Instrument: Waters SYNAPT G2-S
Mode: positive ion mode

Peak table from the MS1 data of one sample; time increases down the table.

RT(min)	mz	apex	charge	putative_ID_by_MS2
6.52	344.999	1.3e4	1
6.60	232.155	1.7e5	1
6.60	173.081	1.5e4	-
6.66	150.078	3.2e4	-
6.66	282.119	2.3e4	1
6.66	423.161	9.8e3	-
6.74	120.081	3.0e5	1	C8H10N+
6.74	462.266	5.8e4	1
6.74	103.055	4.0e4	-
6.74	379.136	1.7e4	-
6.74	335.110	1.3e4	-
6.74	166.086	1.2e4	-
6.74	480.277	1.2e4	1
6.74	536.242	7.4e3	-
6.80	382.179	1.4e5	1
6.80	420.135	8.6e4	1
6.80	338.189	7.4e4	1
6.80	185.098	1.6e4	-
6.80	404.160	1.4e4	1
6.80	179.068	6.9e3	-
6.88	188.071	2.2e5	1
6.88	146.061	1.2e5	1
6.88	118.066	4.3e4	-
6.88	144.081	3.9e4	1
6.88	104.108	3.4e4	-
6.88	170.060	1.7e4	-
6.88	159.092	1.5e4	-
6.88	132.081	7.7e3	-
6.88	143.073	7.4e3	-
6.88	281.009	7.3e3	-
6.94	158.118	1.5e6	1
7.00	167.082	6.9e3	-
7.08	758.567	2.0e4	-	PC 34:2, C42H80NO8P [M+H]+
7.08	230.070	1.6e4	-
7.08	796.523	1.2e4	1
7.08	760.580	1.1e4	1
7.08	782.567	9.4e3	-
7.08	162.113	8.2e3	-
7.08	323.125	8.2e3	-
7.15	276.180	5.4e4	-
7.15	138.055	2.1e4	-
7.23	153.041	1.0e5	-
7.23	228.952	1.7e4	-
7.23	110.035	1.4e4	-
7.29	104.108	1.7e5	1
7.29	144.102	6.4e4	1
7.36	218.139	1.1e4	-
7.42	118.087	8.0e5	1
7.42	152.057	1.6e5	1	C5H6N5O+
7.42	156.043	9.2e4	1
7.42	140.069	6.4e4	1
7.42	257.147	4.2e4	1	C10H22N2NaO4+
7.42	322.055	2.3e4	1
7.42	135.031	2.1e4	-
7.42	216.055	1.5e4	-
7.42	306.081	1.3e4	1
7.42	112.053	8.2e3	-
7.70	167.049	1.0e4	-
7.84	229.155	1.1e5	1
7.84	304.299	2.5e4	1
7.84	141.049	1.8e4	-
7.84	282.067	7.3e3	-
7.90	332.331	4.2e4	1
7.90	200.122	2.4e4	-
7.90	360.362	7.1e3	1
8.04	379.142	2.2e4	-
8.04	335.154	1.4e4	-
8.10	120.102	2.0e5	-
8.10	102.092	8.4e4	1
8.10	201.934	1.3e4	-
8.10	348.930	7.3e3	-
8.10	185.960	7.1e3	-
8.18	138.055	1.2e5	1
8.18	262.165	9.4e4	1
8.24	204.123	5.4e5	1
8.24	414.001	5.2e4	1
8.24	145.050	4.9e4	1
8.24	774.076	3.8e4	-
8.24	789.046	2.6e4	1
8.24	288.987	2.5e4	1
8.24	539.020	2.0e4	1
8.24	163.978	1.8e4	-
8.24	251.037	1.6e4	-
8.24	776.073	1.0e4	1
8.24	376.050	1.0e4	-
8.24	501.064	9.6e3	-
8.24	626.078	8.9e3	-
8.24	273.017	8.4e3	-
8.24	209.095	8.0e3	-
8.24	664.031	7.6e3	-
8.32	136.076	5.4e4	-
8.32	119.050	4.1e4	-
8.32	123.045	3.0e4	-
8.32	430.156	2.9e4	-	C16H24N5O9+
8.32	165.055	2.1e4	-
8.32	401.250	1.8e4	-
8.32	811.030	1.7e4	1
8.32	795.056	8.1e3	1
8.32	182.081	7.4e3	-
8.38	375.223	1.0e4	-
